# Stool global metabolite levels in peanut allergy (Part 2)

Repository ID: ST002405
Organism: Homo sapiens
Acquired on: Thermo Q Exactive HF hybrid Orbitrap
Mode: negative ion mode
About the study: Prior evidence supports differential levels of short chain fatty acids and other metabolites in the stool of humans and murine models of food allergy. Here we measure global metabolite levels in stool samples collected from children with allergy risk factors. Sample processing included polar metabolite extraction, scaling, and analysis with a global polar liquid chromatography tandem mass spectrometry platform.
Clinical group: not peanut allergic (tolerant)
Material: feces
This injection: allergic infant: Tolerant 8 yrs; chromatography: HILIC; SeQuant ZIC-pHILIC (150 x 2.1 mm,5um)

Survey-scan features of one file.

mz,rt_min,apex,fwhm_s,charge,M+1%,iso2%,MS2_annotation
181.061,7.13,4.7e5,27,-,-,-,
200.056,7.15,3.3e5,26,-,-,-,
243.124,7.20,8.8e5,28,1,5,-,
173.064,7.20,3.4e5,20,-,-,-,
89.023,7.22,3.2e7,23,1,3,-,
121.057,7.22,5.3e5,14,-,-,-,
140.968,7.22,4.0e5,10,-,-,-,
91.039,7.27,9.6e6,19,1,1,-,
71.013,7.27,6.5e5,16,-,-,-,
165.022,7.31,2.6e6,21,1,2,-,
89.008,7.31,4.2e5,9,-,-,-,
151.040,7.34,3.5e5,21,1,10,-,
100.985,7.37,4.3e5,40,-,-,-,
215.140,7.44,2.8e6,17,1,7,-,
151.026,7.44,5.3e5,19,-,-,-,
180.052,7.47,2.0e6,17,1,3,-,C6H6N5O2-
130.114,7.47,3.3e5,10,-,-,-,
174.077,7.50,5.4e5,22,1,6,-,
135.011,7.52,2.2e6,17,1,3,3,
130.113,7.55,1.3e6,6,-,-,-,
130.060,7.55,1.3e6,4,-,-,-,
193.071,7.57,5.3e5,24,-,-,-,
244.032,7.57,5.3e5,13,1,5,-,
204.087,7.60,2.9e6,13,1,6,-,
181.036,7.60,2.2e6,15,-,-,-,
267.084,7.60,1.7e6,11,1,6,-,
130.059,7.60,1.5e6,8,1,7,-,
192.087,7.60,5.8e5,18,1,9,-,
188.092,7.60,4.5e5,23,1,9,-,
123.988,7.60,3.7e5,21,-,-,-,
130.086,7.63,1.4e8,21,1,7,-,
355.100,7.63,1.9e6,11,1,10,-,
239.067,7.63,9.8e5,15,1,10,-,
184.072,7.63,9.4e5,11,1,3,-,
119.034,7.63,3.6e5,16,-,-,-,
116.034,7.66,3.0e6,13,1,2,-,
245.139,7.66,7.5e5,12,1,11,-,
185.045,7.66,4.6e5,13,1,14,-,
292.104,7.69,5.3e6,15,1,7,-,C11H18NO8-
130.113,7.69,1.6e6,11,1,7,-,
